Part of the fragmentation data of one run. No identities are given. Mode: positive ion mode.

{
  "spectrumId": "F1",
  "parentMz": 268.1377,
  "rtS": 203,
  "mzs": [103.095, 138.062, 147.012, 154.091, 158.024, 165.072, 189.896, 190.076, 191.088, 191.162, 192.097, 199.111, 219.073, 237.080],
  "intensities": [36, 48, 40, 42, 44, 37, 43, 42, 100, 41, 48, 37, 90, 36]
}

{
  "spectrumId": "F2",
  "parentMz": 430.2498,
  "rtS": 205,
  "mzs": [53.902, 108.091, 115.038, 120.109, 123.117, 144.097, 153.923, 159.066, 208.127, 216.121, 217.960, 242.140, 339.186, 351.207],
  "intensities": [19, 18, 19, 21, 24, 26, 21, 76, 20, 100, 18, 35, 19, 22]
}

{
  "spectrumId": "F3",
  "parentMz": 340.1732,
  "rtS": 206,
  "mzs": [100.112, 114.097, 123.116, 128.941, 132.967, 139.123, 167.115, 168.119, 176.986, 214.028, 239.100, 252.070, 286.941, 327.119],
  "intensities": [16, 13, 14, 14, 20, 36, 100, 19, 26, 17, 18, 16, 16, 16]
}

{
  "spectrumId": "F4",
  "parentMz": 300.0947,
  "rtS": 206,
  "mzs": [93.068, 97.045, 101.020, 103.057, 104.054, 121.064, 151.824, 163.005, 165.001, 180.032, 181.038, 182.028, 192.026, 300.092],
  "intensities": [13, 8, 8, 16, 8, 44, 8, 18, 12, 100, 13, 28, 13, 21]
}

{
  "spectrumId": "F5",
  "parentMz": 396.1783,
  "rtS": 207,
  "mzs": [114.887, 121.062, 123.028, 130.073, 140.864, 146.023, 147.058, 148.026, 150.967, 189.067, 190.069, 191.071, 235.134, 396.177],
  "intensities": [9, 10, 14, 10, 10, 73, 10, 10, 10, 100, 48, 10, 11, 23]
}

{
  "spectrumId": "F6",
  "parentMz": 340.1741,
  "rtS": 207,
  "mzs": [83.888, 122.096, 123.101, 127.076, 139.122, 148.066, 160.002, 167.118, 168.124, 193.043, 238.149, 252.133, 271.022, 293.024],
  "intensities": [13, 12, 12, 11, 37, 14, 12, 100, 18, 11, 11, 11, 14, 11]
}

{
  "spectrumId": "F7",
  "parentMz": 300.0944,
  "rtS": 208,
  "mzs": [45.953, 91.058, 93.069, 103.052, 121.068, 122.076, 126.834, 136.907, 163.006, 164.004, 180.035, 181.036, 182.031, 192.034],
  "intensities": [17, 15, 22, 28, 28, 14, 15, 15, 25, 21, 100, 34, 76, 16]
}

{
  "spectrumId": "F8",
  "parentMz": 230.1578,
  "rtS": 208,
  "mzs": [62.013, 101.942, 103.057, 106.073, 128.062, 135.057, 137.142, 143.087, 152.061, 153.070, 154.072, 155.083, 170.094, 170.129],
  "intensities": [5, 6, 5, 6, 15, 6, 6, 13, 32, 100, 14, 10, 29, 6]
}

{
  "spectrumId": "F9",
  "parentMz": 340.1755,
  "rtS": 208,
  "mzs": [82.924, 96.937, 96.996, 122.100, 139.120, 167.120, 167.143, 168.118, 178.155, 181.065, 184.112, 276.191, 280.067, 295.101],
  "intensities": [18, 16, 18, 18, 24, 100, 17, 16, 16, 22, 16, 18, 19, 21]
}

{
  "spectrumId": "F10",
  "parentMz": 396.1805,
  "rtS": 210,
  "mzs": [84.063, 137.037, 145.044, 146.023, 155.041, 171.904, 189.065, 190.069, 198.925, 202.118, 208.114, 225.074, 368.868, 396.182],
  "intensities": [14, 12, 12, 40, 10, 12, 100, 27, 11, 13, 16, 11, 13, 14]
}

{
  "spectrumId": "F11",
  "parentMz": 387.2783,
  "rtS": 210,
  "mzs": [117.983, 132.129, 135.930, 136.077, 149.023, 178.121, 181.199, 202.109, 205.060, 205.131, 206.137, 223.144, 240.085, 360.235],
  "intensities": [12, 12, 11, 10, 11, 39, 12, 10, 14, 100, 19, 16, 12, 11]
}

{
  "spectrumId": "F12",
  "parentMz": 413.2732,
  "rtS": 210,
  "mzs": [96.959, 119.051, 143.097, 153.068, 154.070, 155.078, 170.095, 171.096, 172.074, 212.145, 213.146, 230.150, 234.170, 300.899],
  "intensities": [24, 18, 19, 48, 24, 22, 54, 16, 20, 100, 38, 46, 21, 19]
}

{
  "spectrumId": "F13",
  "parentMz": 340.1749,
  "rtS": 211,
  "mzs": [122.096, 127.125, 139.123, 140.124, 167.118, 168.122, 178.135, 206.130, 238.151, 268.109, 280.066, 299.125, 312.186, 313.176],
  "intensities": [5, 5, 38, 5, 100, 5, 18, 5, 15, 7, 12, 6, 7, 8]
}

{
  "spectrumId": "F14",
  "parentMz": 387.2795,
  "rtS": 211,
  "mzs": [69.995, 118.917, 128.916, 149.019, 160.032, 177.980, 178.120, 179.126, 205.130, 206.138, 223.078, 223.897, 341.231, 373.189],
  "intensities": [10, 10, 10, 12, 11, 10, 37, 13, 100, 34, 13, 10, 11, 10]
}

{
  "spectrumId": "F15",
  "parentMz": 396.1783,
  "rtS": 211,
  "mzs": [56.042, 81.869, 127.865, 129.160, 144.939, 145.998, 146.025, 147.024, 180.091, 189.065, 190.068, 217.126, 234.129, 242.023],
  "intensities": [18, 16, 15, 16, 15, 14, 84, 15, 15, 100, 26, 17, 25, 19]
}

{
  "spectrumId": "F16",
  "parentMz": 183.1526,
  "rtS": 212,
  "mzs": [98.965, 98.985, 102.982, 110.968, 116.972, 117.957, 126.964, 128.005, 130.958, 140.975, 147.950, 153.097, 163.007, 174.966],
  "intensities": [40, 100, 35, 25, 27, 22, 22, 28, 43, 29, 25, 28, 28, 27]
}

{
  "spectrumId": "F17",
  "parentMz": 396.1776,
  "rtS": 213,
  "mzs": [68.975, 145.035, 146.024, 147.027, 179.129, 179.806, 189.066, 190.070, 192.068, 223.016, 252.873, 254.036, 320.197, 388.837],
  "intensities": [9, 10, 36, 17, 10, 10, 100, 16, 9, 8, 8, 10, 8, 8]
}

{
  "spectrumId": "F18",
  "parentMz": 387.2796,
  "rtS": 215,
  "mzs": [53.927, 127.944, 142.955, 145.105, 166.060, 173.980, 178.121, 179.125, 205.131, 205.174, 206.134, 223.162, 235.061, 262.932],
  "intensities": [3, 4, 3, 3, 3, 3, 23, 6, 100, 3, 10, 5, 3, 3]
}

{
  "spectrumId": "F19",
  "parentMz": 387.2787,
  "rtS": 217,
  "mzs": [91.894, 127.150, 134.134, 143.174, 145.064, 175.090, 178.121, 179.124, 202.928, 205.062, 205.131, 206.136, 228.114, 248.924],
  "intensities": [2, 3, 3, 2, 3, 2, 21, 3, 2, 4, 100, 22, 2, 2]
}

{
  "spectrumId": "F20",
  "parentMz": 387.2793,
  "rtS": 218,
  "mzs": [62.955, 125.076, 131.962, 143.096, 145.102, 153.117, 177.091, 178.121, 182.127, 196.134, 205.012, 205.131, 206.134, 207.144],
  "intensities": [3, 3, 4, 3, 3, 3, 3, 35, 3, 3, 4, 100, 14, 3]
}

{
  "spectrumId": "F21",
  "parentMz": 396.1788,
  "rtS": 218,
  "mzs": [82.106, 113.152, 124.932, 129.072, 145.962, 146.024, 147.024, 150.862, 189.066, 190.070, 208.111, 234.129, 254.890, 271.108],
  "intensities": [4, 4, 5, 4, 4, 61, 13, 4, 100, 18, 9, 4, 4, 4]
}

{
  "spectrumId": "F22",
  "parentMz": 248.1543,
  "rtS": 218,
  "mzs": [72.087, 78.086, 97.128, 97.945, 107.030, 110.038, 132.085, 134.992, 135.031, 136.031, 152.057, 153.042, 164.091, 172.947],
  "intensities": [6, 6, 8, 10, 6, 11, 9, 7, 100, 9, 95, 19, 6, 6]
}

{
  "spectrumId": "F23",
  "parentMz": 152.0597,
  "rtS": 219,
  "mzs": [99.001, 107.070, 110.036, 126.125, 127.065, 128.016, 133.871, 135.031, 136.034],
  "intensities": [28, 24, 71, 33, 31, 15, 18, 100, 28]
}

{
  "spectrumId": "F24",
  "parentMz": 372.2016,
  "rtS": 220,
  "mzs": [85.106, 98.096, 100.111, 110.098, 112.120, 114.037, 126.111, 128.124, 140.129, 141.136, 199.142, 200.147, 234.146, 247.898],
  "intensities": [12, 26, 12, 12, 13, 30, 13, 12, 29, 13, 100, 29, 15, 17]
}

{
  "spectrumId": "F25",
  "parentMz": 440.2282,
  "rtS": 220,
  "mzs": [97.041, 110.072, 127.130, 139.128, 167.117, 179.142, 200.988, 205.152, 273.133, 303.206, 304.094, 308.189, 319.194, 437.254],
  "intensities": [20, 18, 19, 30, 100, 22, 21, 21, 18, 19, 18, 17, 18, 17]
}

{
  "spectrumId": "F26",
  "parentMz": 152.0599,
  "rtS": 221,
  "mzs": [62.071, 98.996, 102.105, 103.053, 106.068, 107.038, 107.076, 110.039, 125.030, 126.058, 135.030, 136.038, 137.044],
  "intensities": [9, 9, 12, 10, 11, 11, 12, 10, 10, 8, 100, 12, 8]
}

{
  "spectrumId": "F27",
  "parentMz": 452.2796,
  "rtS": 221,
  "mzs": [116.044, 178.121, 205.133, 226.115, 260.106, 269.132, 270.130, 271.130, 306.163, 323.223, 362.384, 363.810, 369.837, 450.277],
  "intensities": [15, 21, 39, 15, 15, 15, 100, 33, 16, 20, 17, 22, 18, 15]
}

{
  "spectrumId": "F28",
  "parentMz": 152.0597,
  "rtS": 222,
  "mzs": [47.035, 68.983, 106.066, 107.037, 108.085, 109.051, 110.034, 128.047, 134.055, 135.031, 135.078, 135.115, 136.029, 152.058],
  "intensities": [7, 7, 9, 12, 7, 8, 11, 8, 8, 100, 8, 6, 13, 13]
}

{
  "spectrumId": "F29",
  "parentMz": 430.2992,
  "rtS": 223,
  "mzs": [110.035, 135.031, 136.031, 152.057, 153.058, 154.058, 248.151, 249.153],
  "intensities": [2, 11, 1, 100, 6, 1, 29, 4]
}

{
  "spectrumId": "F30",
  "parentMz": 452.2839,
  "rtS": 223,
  "mzs": [126.924, 146.017, 157.162, 161.097, 170.810, 173.068, 174.046, 178.118, 189.066, 205.132, 211.153, 240.082, 270.132, 294.854],
  "intensities": [21, 23, 20, 19, 21, 22, 21, 26, 19, 26, 20, 19, 100, 26]
}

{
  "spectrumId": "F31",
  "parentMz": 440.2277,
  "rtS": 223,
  "mzs": [94.063, 98.101, 100.112, 110.106, 139.121, 166.132, 167.119, 168.115, 258.193, 277.105, 368.869, 382.203, 422.147, 440.223],
  "intensities": [17, 15, 18, 16, 24, 15, 100, 25, 18, 19, 16, 29, 19, 27]
}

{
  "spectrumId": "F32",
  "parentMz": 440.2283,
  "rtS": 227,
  "mzs": [96.062, 102.968, 111.089, 127.052, 127.117, 139.123, 163.979, 167.018, 167.119, 172.942, 176.124, 178.131, 410.212, 411.223],
  "intensities": [14, 20, 15, 18, 17, 14, 18, 18, 100, 15, 15, 16, 22, 18]
}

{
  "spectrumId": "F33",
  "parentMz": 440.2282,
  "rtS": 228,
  "mzs": [95.085, 103.057, 110.097, 139.128, 157.083, 163.109, 167.120, 168.122, 168.932, 206.124, 207.135, 246.156, 247.970, 412.232],
  "intensities": [8, 8, 7, 7, 8, 8, 100, 14, 8, 13, 8, 7, 10, 7]
}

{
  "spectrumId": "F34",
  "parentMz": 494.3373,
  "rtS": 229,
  "mzs": [75.095, 119.015, 128.950, 133.105, 159.112, 163.114, 192.107, 194.098, 202.107, 205.160, 231.959, 233.142, 243.229, 293.253],
  "intensities": [42, 42, 34, 30, 34, 34, 100, 33, 32, 33, 44, 32, 35, 30]
}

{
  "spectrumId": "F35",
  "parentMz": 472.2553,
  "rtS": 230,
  "mzs": [82.102, 112.112, 116.067, 127.128, 128.077, 140.102, 140.135, 167.122, 185.040, 195.120, 199.145, 200.141, 277.997, 342.876],
  "intensities": [20, 33, 21, 24, 26, 27, 20, 22, 24, 23, 100, 41, 29, 28]
}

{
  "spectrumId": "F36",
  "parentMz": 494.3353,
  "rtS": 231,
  "mzs": [119.015, 121.106, 124.077, 125.094, 133.091, 144.080, 155.086, 157.100, 169.105, 175.145, 192.097, 194.104, 197.144, 203.147],
  "intensities": [100, 40, 44, 37, 38, 52, 36, 34, 36, 33, 61, 71, 33, 32]
}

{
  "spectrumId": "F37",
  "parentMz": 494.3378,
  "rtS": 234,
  "mzs": [51.930, 119.018, 135.080, 152.050, 169.098, 177.122, 187.120, 187.158, 193.110, 233.155, 327.227, 359.265, 380.073, 434.226],
  "intensities": [43, 100, 39, 35, 34, 57, 37, 39, 36, 37, 42, 45, 35, 37]
}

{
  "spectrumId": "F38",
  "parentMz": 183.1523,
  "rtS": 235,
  "mzs": [97.965, 101.951, 104.124, 105.985, 115.966, 117.071, 118.958, 119.067, 126.969, 130.007, 137.959, 138.971, 167.001, 168.049],
  "intensities": [57, 65, 61, 63, 98, 57, 98, 100, 80, 92, 84, 59, 96, 84]
}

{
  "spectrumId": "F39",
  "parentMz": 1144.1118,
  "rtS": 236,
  "mzs": [223.094, 224.101, 293.137, 412.034, 417.238, 445.160, 518.924, 579.906, 754.703, 843.599, 943.828, 943.984, 944.696, 978.242],
  "intensities": [100, 13, 10, 15, 18, 14, 9, 16, 11, 10, 10, 15, 10, 10]
}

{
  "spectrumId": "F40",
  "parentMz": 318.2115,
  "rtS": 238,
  "mzs": [62.892, 91.055, 105.034, 114.092, 115.053, 117.069, 145.047, 149.058, 154.066, 159.118, 160.126, 178.113, 185.940, 231.165],
  "intensities": [51, 47, 57, 62, 53, 52, 47, 100, 65, 72, 45, 46, 49, 53]
}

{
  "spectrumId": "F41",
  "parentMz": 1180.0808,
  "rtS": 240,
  "mzs": [207.066, 228.868, 253.967, 259.056, 277.075, 337.100, 340.067, 564.453, 713.227, 825.380, 914.256, 943.990, 1024.117, 1101.096],
  "intensities": [20, 17, 20, 100, 17, 17, 17, 17, 18, 17, 27, 63, 18, 20]
}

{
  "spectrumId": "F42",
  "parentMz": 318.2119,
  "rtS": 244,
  "mzs": [91.055, 92.056, 105.034, 105.072, 109.997, 114.091, 117.070, 124.103, 132.100, 149.060, 150.060, 159.117, 160.118, 231.137],
  "intensities": [68, 10, 17, 9, 8, 56, 19, 7, 11, 39, 9, 100, 12, 43]
}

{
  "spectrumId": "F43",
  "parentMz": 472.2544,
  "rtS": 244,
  "mzs": [98.097, 100.111, 110.099, 112.113, 120.942, 127.127, 138.125, 139.125, 141.080, 167.117, 169.100, 181.945, 199.145, 252.146],
  "intensities": [10, 9, 10, 10, 10, 17, 11, 21, 10, 25, 9, 9, 100, 10]
}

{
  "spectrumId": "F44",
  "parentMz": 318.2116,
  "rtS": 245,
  "mzs": [91.056, 96.924, 114.092, 133.979, 136.923, 149.059, 155.076, 159.116, 162.979, 177.956, 231.140, 232.149, 304.966, 318.213],
  "intensities": [66, 22, 43, 22, 25, 26, 26, 100, 28, 23, 32, 37, 27, 24]
}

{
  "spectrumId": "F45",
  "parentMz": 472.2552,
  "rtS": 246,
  "mzs": [54.059, 64.051, 77.880, 127.123, 139.121, 140.126, 151.195, 154.029, 154.121, 167.119, 170.120, 199.144, 200.145, 214.909],
  "intensities": [13, 10, 10, 30, 18, 12, 11, 10, 11, 13, 17, 100, 28, 10]
}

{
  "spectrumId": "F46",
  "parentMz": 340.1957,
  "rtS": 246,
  "mzs": [82.097, 98.099, 133.945, 139.018, 179.022, 181.065, 182.070, 184.026, 191.013, 192.925, 198.956, 210.971, 325.229, 335.210],
  "intensities": [9, 13, 13, 14, 10, 100, 22, 11, 9, 10, 11, 12, 11, 13]
}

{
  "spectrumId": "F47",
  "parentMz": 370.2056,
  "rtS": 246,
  "mzs": [98.101, 127.122, 130.071, 160.046, 161.054, 167.118, 185.112, 186.127, 234.145, 253.225, 254.169, 254.954, 282.185, 322.163],
  "intensities": [26, 100, 23, 57, 28, 76, 50, 36, 40, 25, 35, 24, 26, 22]
}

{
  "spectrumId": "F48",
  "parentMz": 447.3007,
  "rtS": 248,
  "mzs": [123.125, 169.142, 172.921, 230.832, 236.008, 238.211, 269.096, 273.176, 286.358, 288.068, 300.830, 348.126, 380.857, 445.285],
  "intensities": [82, 95, 71, 75, 69, 67, 60, 93, 100, 73, 64, 55, 78, 84]
}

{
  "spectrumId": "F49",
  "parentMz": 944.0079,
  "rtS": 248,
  "mzs": [288.061, 304.073, 349.036, 354.865, 400.122, 402.131, 493.787, 494.681, 502.154, 545.181, 585.724, 633.339, 714.795, 779.286],
  "intensities": [70, 66, 61, 62, 59, 100, 57, 59, 57, 64, 52, 70, 66, 51]
}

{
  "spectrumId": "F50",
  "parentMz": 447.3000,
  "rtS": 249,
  "mzs": [159.125, 167.116, 181.038, 272.216, 272.785, 274.072, 288.896, 303.057, 323.361, 324.109, 338.131, 359.042, 363.153, 411.363],
  "intensities": [98, 69, 85, 90, 73, 100, 92, 83, 73, 71, 69, 73, 77, 85]
}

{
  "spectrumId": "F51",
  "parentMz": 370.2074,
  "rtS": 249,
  "mzs": [124.112, 134.097, 147.113, 156.101, 167.116, 178.998, 185.113, 187.010, 188.863, 207.998, 208.098, 241.880, 245.151, 368.265],
  "intensities": [58, 56, 54, 73, 100, 61, 62, 56, 49, 52, 62, 54, 70, 52]
}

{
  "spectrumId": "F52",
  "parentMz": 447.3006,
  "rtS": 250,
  "mzs": [102.103, 124.985, 160.037, 170.930, 177.092, 221.163, 222.072, 255.148, 292.902, 314.917, 352.940, 384.239, 405.179, 447.302],
  "intensities": [15, 16, 13, 14, 22, 17, 14, 15, 13, 14, 13, 16, 19, 100]
}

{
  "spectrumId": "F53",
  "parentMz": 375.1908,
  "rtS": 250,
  "mzs": [48.984, 52.072, 60.891, 88.019, 124.112, 128.982, 129.883, 163.035, 165.070, 166.078, 167.079, 201.048, 202.053, 203.043],
  "intensities": [9, 9, 10, 9, 12, 11, 9, 10, 31, 53, 13, 100, 30, 48]
}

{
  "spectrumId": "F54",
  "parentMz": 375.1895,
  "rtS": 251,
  "mzs": [99.877, 141.074, 150.134, 165.069, 166.077, 167.083, 193.072, 201.048, 202.048, 203.043, 204.045, 226.184, 237.070, 373.216],
  "intensities": [11, 10, 10, 56, 90, 15, 18, 100, 19, 36, 9, 9, 11, 17]
}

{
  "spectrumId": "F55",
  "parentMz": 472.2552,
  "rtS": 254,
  "mzs": [109.074, 112.112, 127.124, 128.129, 139.124, 140.130, 142.079, 167.119, 170.118, 182.116, 184.119, 199.145, 200.146, 237.122],
  "intensities": [5, 7, 16, 6, 6, 5, 5, 19, 8, 10, 6, 100, 20, 5]
}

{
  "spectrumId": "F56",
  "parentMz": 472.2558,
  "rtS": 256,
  "mzs": [111.101, 112.112, 121.099, 127.122, 138.117, 139.124, 140.131, 145.052, 166.111, 167.119, 170.112, 199.144, 200.144, 201.145],
  "intensities": [5, 20, 5, 11, 6, 9, 24, 5, 5, 17, 5, 100, 15, 7]
}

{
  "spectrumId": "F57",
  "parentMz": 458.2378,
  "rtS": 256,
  "mzs": [48.024, 139.126, 150.163, 167.121, 185.127, 186.126, 208.138, 209.142, 222.195, 240.060, 286.843, 296.890, 332.083, 414.235],
  "intensities": [23, 22, 22, 24, 100, 46, 36, 22, 41, 22, 22, 22, 24, 63]
}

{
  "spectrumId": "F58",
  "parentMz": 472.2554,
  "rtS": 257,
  "mzs": [98.094, 110.091, 112.112, 113.116, 127.123, 128.130, 139.120, 140.130, 166.112, 167.119, 170.116, 184.120, 199.144, 200.147],
  "intensities": [4, 4, 12, 4, 11, 5, 6, 11, 8, 15, 10, 5, 100, 15]
}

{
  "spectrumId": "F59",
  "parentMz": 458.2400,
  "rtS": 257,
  "mzs": [100.114, 127.122, 137.110, 141.139, 167.118, 185.129, 186.132, 208.141, 221.189, 222.194, 254.166, 282.164, 414.240, 415.248],
  "intensities": [8, 12, 8, 22, 14, 100, 18, 11, 14, 8, 11, 8, 28, 14]
}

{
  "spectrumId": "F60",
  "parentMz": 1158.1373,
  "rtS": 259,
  "mzs": [67.980, 132.081, 151.026, 223.040, 229.290, 237.108, 239.087, 334.114, 437.176, 553.817, 701.834, 944.995, 958.764, 963.570],
  "intensities": [30, 23, 25, 26, 24, 100, 27, 33, 29, 25, 24, 32, 29, 28]
}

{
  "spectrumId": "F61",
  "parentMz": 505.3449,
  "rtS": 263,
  "mzs": [102.069, 133.172, 231.065, 259.118, 277.207, 331.195, 371.223, 374.810, 386.779, 389.257, 400.250, 407.750, 491.089, 503.248],
  "intensities": [100, 55, 52, 72, 78, 77, 66, 56, 73, 56, 55, 78, 58, 58]
}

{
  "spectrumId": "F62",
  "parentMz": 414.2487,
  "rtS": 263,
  "mzs": [115.898, 123.094, 127.123, 128.123, 129.142, 134.113, 183.090, 185.118, 202.107, 254.167, 255.167, 310.335, 388.268, 414.253],
  "intensities": [15, 13, 100, 12, 17, 14, 19, 15, 13, 34, 13, 12, 14, 19]
}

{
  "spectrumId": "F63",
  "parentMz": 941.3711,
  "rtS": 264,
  "mzs": [258.066, 280.141, 286.064, 336.030, 370.065, 370.116, 371.119, 372.121, 373.114, 400.129, 402.129, 502.146, 503.132, 504.136],
  "intensities": [21, 18, 22, 20, 29, 37, 16, 34, 18, 56, 39, 100, 25, 16]
}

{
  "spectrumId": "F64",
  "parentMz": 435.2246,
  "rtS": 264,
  "mzs": [122.072, 127.128, 159.074, 167.119, 171.077, 178.135, 184.093, 194.107, 219.060, 235.106, 239.106, 251.152, 269.197, 278.106],
  "intensities": [15, 19, 16, 100, 28, 26, 15, 16, 20, 23, 16, 19, 20, 16]
}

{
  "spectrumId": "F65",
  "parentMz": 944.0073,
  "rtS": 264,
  "mzs": [124.114, 286.057, 370.121, 371.123, 372.122, 374.151, 400.130, 401.126, 402.128, 474.144, 502.144, 503.151, 504.144, 505.142],
  "intensities": [29, 61, 73, 50, 34, 29, 86, 56, 66, 34, 100, 71, 93, 29]
}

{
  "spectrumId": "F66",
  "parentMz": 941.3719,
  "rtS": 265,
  "mzs": [124.905, 286.061, 287.067, 336.036, 338.029, 370.121, 371.113, 372.116, 400.132, 401.134, 402.124, 502.136, 504.136, 505.134],
  "intensities": [15, 25, 19, 16, 17, 18, 18, 19, 72, 17, 27, 100, 45, 22]
}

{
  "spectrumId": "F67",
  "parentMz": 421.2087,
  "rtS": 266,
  "mzs": [121.066, 147.079, 159.081, 161.099, 197.095, 208.092, 222.101, 223.106, 235.111, 237.124, 247.115, 261.126, 262.135, 277.159],
  "intensities": [73, 100, 34, 31, 42, 30, 39, 33, 68, 52, 51, 37, 46, 35]
}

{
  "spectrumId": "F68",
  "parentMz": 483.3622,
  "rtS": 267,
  "mzs": [111.041, 124.992, 139.128, 182.834, 199.071, 237.125, 269.116, 288.920, 293.178, 333.107, 423.175, 443.183, 444.189, 461.195],
  "intensities": [16, 15, 15, 14, 16, 15, 14, 14, 13, 14, 26, 100, 31, 18]
}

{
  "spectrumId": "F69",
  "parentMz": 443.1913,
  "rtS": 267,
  "mzs": [119.948, 126.029, 127.123, 129.063, 137.108, 161.099, 162.109, 167.119, 178.135, 194.071, 254.173, 298.161, 308.193, 339.062],
  "intensities": [20, 18, 35, 18, 19, 18, 19, 100, 23, 18, 19, 18, 18, 20]
}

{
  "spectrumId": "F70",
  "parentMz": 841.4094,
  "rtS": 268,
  "mzs": [161.098, 235.105, 237.130, 253.151, 261.128, 263.144, 305.153, 314.183, 323.164, 324.164, 341.180, 383.188, 384.169, 401.192],
  "intensities": [45, 32, 45, 36, 37, 99, 41, 76, 100, 32, 75, 58, 35, 45]
}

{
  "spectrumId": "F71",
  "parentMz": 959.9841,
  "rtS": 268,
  "mzs": [173.920, 251.281, 297.086, 377.837, 423.178, 461.196, 500.934, 520.135, 537.395, 538.398, 539.656, 685.204, 758.010, 923.341],
  "intensities": [23, 19, 21, 22, 21, 24, 19, 19, 100, 42, 19, 25, 21, 22]
}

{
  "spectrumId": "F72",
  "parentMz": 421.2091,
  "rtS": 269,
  "mzs": [121.065, 147.081, 159.080, 171.081, 173.095, 197.097, 209.094, 221.097, 222.103, 235.111, 237.127, 248.118, 249.129, 263.143],
  "intensities": [67, 100, 63, 63, 38, 45, 56, 41, 60, 57, 65, 41, 50, 53]
}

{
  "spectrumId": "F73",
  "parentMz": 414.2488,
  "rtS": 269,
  "mzs": [93.068, 94.092, 98.097, 100.034, 100.113, 122.907, 127.122, 151.143, 174.064, 247.992, 254.168, 282.164, 315.132, 385.241],
  "intensities": [25, 26, 22, 20, 36, 23, 100, 20, 22, 22, 78, 21, 21, 24]
}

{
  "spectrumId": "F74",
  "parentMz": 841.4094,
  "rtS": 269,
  "mzs": [147.081, 237.125, 253.154, 263.142, 265.156, 277.156, 287.140, 295.168, 305.150, 323.164, 341.174, 342.181, 383.184, 384.193],
  "intensities": [53, 64, 36, 37, 40, 63, 66, 85, 56, 100, 49, 38, 60, 38]
}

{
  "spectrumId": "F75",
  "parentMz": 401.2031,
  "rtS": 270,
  "mzs": [107.059, 129.067, 135.086, 142.080, 147.080, 153.072, 159.084, 165.069, 167.090, 172.073, 185.096, 206.019, 221.094, 237.146],
  "intensities": [36, 40, 31, 29, 31, 33, 100, 30, 30, 29, 43, 30, 32, 29]
}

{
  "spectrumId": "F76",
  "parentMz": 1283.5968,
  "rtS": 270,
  "mzs": [204.166, 409.162, 423.180, 443.184, 444.187, 445.191, 446.189, 461.193, 462.197, 463.203, 484.217, 863.383, 864.369],
  "intensities": [1, 1, 2, 100, 26, 4, 1, 17, 5, 1, 1, 4, 2]
}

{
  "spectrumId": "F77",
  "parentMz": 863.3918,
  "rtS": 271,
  "mzs": [129.054, 255.143, 263.109, 286.161, 389.846, 409.162, 419.175, 423.183, 424.189, 443.183, 444.185, 445.176, 445.211, 461.198],
  "intensities": [4, 5, 4, 7, 5, 5, 6, 7, 5, 100, 28, 6, 7, 21]
}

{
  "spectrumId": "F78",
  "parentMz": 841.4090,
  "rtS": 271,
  "mzs": [145.059, 171.079, 213.129, 221.102, 237.124, 265.162, 277.156, 293.155, 305.153, 323.158, 341.172, 384.180, 401.207, 421.191],
  "intensities": [39, 33, 33, 33, 69, 38, 100, 33, 40, 36, 76, 32, 37, 28]
}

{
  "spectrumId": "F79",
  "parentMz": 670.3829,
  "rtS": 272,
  "mzs": [81.006, 149.131, 212.088, 248.149, 249.147, 250.176, 251.153, 251.182, 256.909, 302.168, 444.182, 450.196, 464.883, 562.610],
  "intensities": [13, 12, 13, 14, 11, 100, 13, 39, 12, 10, 12, 16, 11, 12]
}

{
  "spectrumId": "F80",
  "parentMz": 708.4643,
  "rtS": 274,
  "mzs": [301.213, 363.142, 408.153, 416.433, 420.273, 441.903, 485.021, 486.987, 510.206, 552.361, 568.830, 624.052, 645.382, 699.732],
  "intensities": [69, 67, 100, 80, 56, 60, 96, 71, 58, 60, 71, 84, 67, 65]
}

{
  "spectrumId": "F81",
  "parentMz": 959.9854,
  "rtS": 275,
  "mzs": [107.965, 189.099, 221.128, 251.120, 254.220, 288.135, 334.156, 464.212, 493.809, 494.226, 529.715, 559.112, 639.912, 679.100],
  "intensities": [23, 47, 43, 22, 34, 19, 47, 20, 22, 100, 19, 19, 20, 19]
}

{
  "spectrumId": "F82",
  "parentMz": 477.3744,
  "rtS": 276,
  "mzs": [113.078, 125.107, 127.127, 129.125, 139.081, 167.119, 171.104, 178.139, 199.143, 200.146, 201.146, 207.138, 250.178, 251.180],
  "intensities": [15, 14, 14, 14, 13, 31, 15, 13, 38, 27, 54, 14, 100, 17]
}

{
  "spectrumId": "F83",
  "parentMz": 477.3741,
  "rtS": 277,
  "mzs": [100.872, 127.126, 128.129, 129.020, 176.888, 186.943, 199.143, 201.135, 249.165, 250.178, 251.181, 252.177, 266.822, 332.857],
  "intensities": [9, 15, 9, 8, 9, 8, 15, 7, 9, 100, 25, 8, 9, 7]
}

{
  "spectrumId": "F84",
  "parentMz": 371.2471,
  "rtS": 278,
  "mzs": [111.045, 139.067, 140.996, 175.148, 185.121, 205.137, 253.054, 264.127, 284.153, 286.223, 299.148, 299.851, 304.907, 329.201],
  "intensities": [68, 85, 74, 60, 77, 68, 63, 65, 82, 68, 73, 100, 84, 73]
}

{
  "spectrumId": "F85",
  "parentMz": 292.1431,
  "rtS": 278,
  "mzs": [112.994, 128.061, 140.918, 145.042, 147.027, 163.098, 175.132, 189.066, 199.029, 223.115, 234.923, 247.115, 251.088, 252.102],
  "intensities": [49, 47, 60, 60, 53, 68, 46, 46, 42, 61, 46, 60, 100, 47]
}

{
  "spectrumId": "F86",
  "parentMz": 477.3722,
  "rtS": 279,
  "mzs": [67.970, 133.995, 156.943, 194.876, 199.136, 199.774, 250.180, 251.117, 251.183, 252.177, 319.052, 364.019, 385.860, 475.256],
  "intensities": [8, 12, 12, 11, 9, 13, 100, 8, 14, 11, 8, 10, 9, 8]
}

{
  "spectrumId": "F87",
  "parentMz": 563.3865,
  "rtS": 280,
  "mzs": [137.054, 273.174, 320.767, 323.855, 331.199, 337.089, 380.771, 382.026, 391.152, 419.338, 433.798, 484.394, 484.788, 527.834],
  "intensities": [64, 79, 80, 64, 100, 73, 94, 65, 70, 76, 67, 65, 64, 67]
}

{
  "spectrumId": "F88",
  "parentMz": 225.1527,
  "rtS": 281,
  "mzs": [103.994, 105.075, 108.904, 120.951, 142.886, 150.994, 156.126, 168.079, 171.101, 177.089, 178.083, 195.101, 210.023, 210.127],
  "intensities": [43, 38, 37, 34, 36, 35, 34, 61, 93, 100, 37, 84, 36, 68]
}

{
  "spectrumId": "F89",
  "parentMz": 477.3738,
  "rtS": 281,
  "mzs": [144.116, 199.133, 225.099, 228.904, 250.177, 251.054, 251.183, 294.877, 296.164, 297.045, 371.246, 429.283, 463.326, 473.999],
  "intensities": [12, 10, 10, 10, 100, 10, 22, 12, 10, 12, 12, 11, 14, 10]
}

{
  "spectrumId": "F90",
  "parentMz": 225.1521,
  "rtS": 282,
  "mzs": [109.068, 118.860, 121.068, 134.078, 139.036, 143.078, 150.107, 151.043, 151.074, 160.138, 177.090, 195.102, 196.106, 210.123],
  "intensities": [51, 51, 53, 49, 55, 49, 53, 54, 56, 60, 55, 100, 51, 83]
}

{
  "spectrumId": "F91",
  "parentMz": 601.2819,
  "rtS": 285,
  "mzs": [100.114, 112.117, 127.130, 139.124, 153.003, 167.117, 168.123, 204.021, 328.167, 329.217, 391.959, 406.497, 413.275, 419.782],
  "intensities": [14, 15, 17, 19, 15, 100, 19, 17, 21, 19, 16, 18, 16, 21]
}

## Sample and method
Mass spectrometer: maXis
Preparation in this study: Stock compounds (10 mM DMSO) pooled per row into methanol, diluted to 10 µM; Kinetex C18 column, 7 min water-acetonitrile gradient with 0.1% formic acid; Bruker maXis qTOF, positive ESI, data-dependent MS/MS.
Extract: methanol
Run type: standard
Dose: 10 µM
Dataset: NIH Pharmacologically Active Library
